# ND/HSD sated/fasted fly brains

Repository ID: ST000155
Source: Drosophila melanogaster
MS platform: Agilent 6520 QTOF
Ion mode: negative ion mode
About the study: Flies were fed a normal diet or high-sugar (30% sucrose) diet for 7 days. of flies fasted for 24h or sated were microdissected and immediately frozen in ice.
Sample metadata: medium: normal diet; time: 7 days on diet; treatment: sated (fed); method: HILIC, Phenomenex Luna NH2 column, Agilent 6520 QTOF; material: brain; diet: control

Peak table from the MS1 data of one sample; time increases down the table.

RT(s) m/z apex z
370 336.898 2.3e3 -
370 205.160 6.9e2 -
371 282.084 1.3e3 -
372 717.526 7.3e2 -
372 235.181 7.1e2 -
374 285.100 1.8e3 -
375 659.511 7.3e2 -
376 691.975 1.1e3 -
376 343.261 8.6e2 -
376 1042.039 8.4e2 -
376 1031.980 8.3e2 -
376 254.905 7.8e2 -
376 807.992 7.0e2 -
377 200.173 2.3e3 -
377 481.259 1.0e3 -
378 715.516 7.6e2 -
379 281.249 1.3e3 -
379 241.212 8.1e2 -
380 176.984 1.2e3 -
380 292.889 1.1e3 -
382 208.069 1.6e3 -
382 361.005 7.7e2 -
382 297.239 7.3e2 -
384 115.069 1.5e3 -
384 112.986 1.1e3 -
384 233.924 7.0e2 -
385 138.019 1.4e3 -
385 177.039 1.1e3 -
386 249.027 1.3e3 -
386 270.878 1.1e3 -
386 215.035 1.1e3 -
387 141.016 1.6e3 -
390 186.975 7.7e2 -
391 115.065 1.3e3 -
391 256.234 1.0e3 -
392 247.046 1.8e3 -
392 176.928 9.0e2 -
392 688.542 7.1e2 -
393 156.948 1.3e3 -
393 254.905 7.6e2 -
393 177.041 7.3e2 -
393 212.076 7.2e2 -
394 98.952 1.1e3 -
395 185.154 2.1e3 -
395 247.043 1.9e3 -
398 112.985 7.4e2 -
399 129.092 7.7e2 -
400 247.048 1.8e3 -
400 292.893 9.7e2 -
401 281.252 9.1e2 -
401 256.237 8.5e2 -
401 365.227 7.0e2 -
402 280.258 7.7e2 -
406 253.020 7.1e2 -
407 174.955 1.8e3 -
407 958.974 8.4e2 -
407 120.036 7.9e2 -
407 968.994 7.2e2 -
409 241.216 6.9e2 -
410 285.100 1.7e3 -
410 177.038 1.1e3 -
411 402.131 7.4e2 -
412 249.031 1.4e3 -
413 281.255 7.1e2 -
414 254.956 7.3e2 -
414 353.206 7.3e2 -
415 435.081 8.1e2 -
416 132.936 1.2e3 -
416 179.054 1.1e3 -
417 363.089 1.1e3 -
417 712.491 7.5e2 -
418 285.045 9.1e2 -
419 148.044 2.2e3 -
420 270.881 1.3e3 -
420 691.971 9.5e2 -
420 120.042 8.9e2 -
421 210.924 1.6e3 -
421 270.878 1.0e3 -
422 292.890 1.1e3 -
423 176.982 1.2e3 -
423 209.068 7.1e2 -
424 249.031 1.2e3 -
426 741.524 9.0e2 -
427 340.232 2.4e3 -
428 152.934 7.4e2 -
429 192.902 9.7e2 -
429 378.090 8.0e2 -
430 285.099 1.7e3 -
430 341.235 7.6e2 -
431 958.970 7.0e2 -
432 177.043 8.4e2 -
433 120.037 1.2e3 -
437 156.951 1.1e3 -
439 271.082 7.8e2 -
439 177.039 7.2e2 -
441 129.092 7.0e2 -
443 172.143 7.3e2 -
446 179.055 7.5e2 -
446 235.182 7.1e2 -
447 156.947 1.1e3 -
